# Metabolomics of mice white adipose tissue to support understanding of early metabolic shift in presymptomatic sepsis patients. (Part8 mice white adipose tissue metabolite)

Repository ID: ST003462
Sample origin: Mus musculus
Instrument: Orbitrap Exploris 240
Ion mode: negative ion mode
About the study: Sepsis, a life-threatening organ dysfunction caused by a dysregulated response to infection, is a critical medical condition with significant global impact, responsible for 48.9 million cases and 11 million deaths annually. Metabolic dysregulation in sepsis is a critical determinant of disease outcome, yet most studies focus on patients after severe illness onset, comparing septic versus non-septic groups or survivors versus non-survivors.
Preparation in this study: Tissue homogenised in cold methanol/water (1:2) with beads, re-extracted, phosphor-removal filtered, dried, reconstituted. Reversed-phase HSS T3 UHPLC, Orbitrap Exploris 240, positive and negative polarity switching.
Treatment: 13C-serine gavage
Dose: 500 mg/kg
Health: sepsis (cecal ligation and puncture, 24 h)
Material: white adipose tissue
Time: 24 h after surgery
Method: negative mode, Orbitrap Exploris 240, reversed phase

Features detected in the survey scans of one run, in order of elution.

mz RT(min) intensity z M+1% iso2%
159.854 1.19 1.3e5 - - -
123.878 1.20 1.4e5 - - -
195.051 1.20 1.1e5 - - -
128.871 1.20 5.6e4 - - -
217.872 1.20 4.0e4 - - -
143.865 1.21 1.4e5 - - -
258.819 1.21 7.8e4 - - -
226.824 1.21 7.5e4 - - -
256.822 1.21 7.2e4 - - -
253.827 1.21 5.5e4 - - -
263.852 1.22 1.6e5 - - -
343.891 1.22 1.5e5 - - -
265.851 1.22 1.2e5 - - -
191.855 1.22 9.6e4 - - -
306.887 1.22 9.1e4 - - -
157.931 1.22 3.7e4 - - -
128.035 1.23 1.4e5 - - -
231.879 1.23 1.2e5 - - -
228.886 1.23 9.6e4 - - -
217.030 1.23 7.8e4 - - -
307.915 1.23 7.0e4 - - -
301.926 1.23 5.7e4 - - -
176.979 1.23 3.1e4 - - -
256.772 1.24 1.3e5 - - -
285.751 1.24 1.2e5 - - -
279.797 1.24 1.1e5 - - -
431.834 1.24 9.3e4 - - -
225.846 1.24 7.9e4 - - -
250.782 1.24 7.5e4 - - -
260.772 1.24 7.2e4 - - -
184.879 1.24 6.9e4 - - -
347.758 1.24 6.8e4 - - -
220.855 1.24 6.2e4 - - -
293.738 1.24 5.7e4 - - -
299.772 1.26 1.6e5 - - -
249.808 1.26 1.5e5 - - -
262.769 1.26 8.6e4 - - -
264.766 1.26 6.0e4 - - -
269.781 1.26 3.7e4 - - -
253.778 1.26 3.4e4 - - -
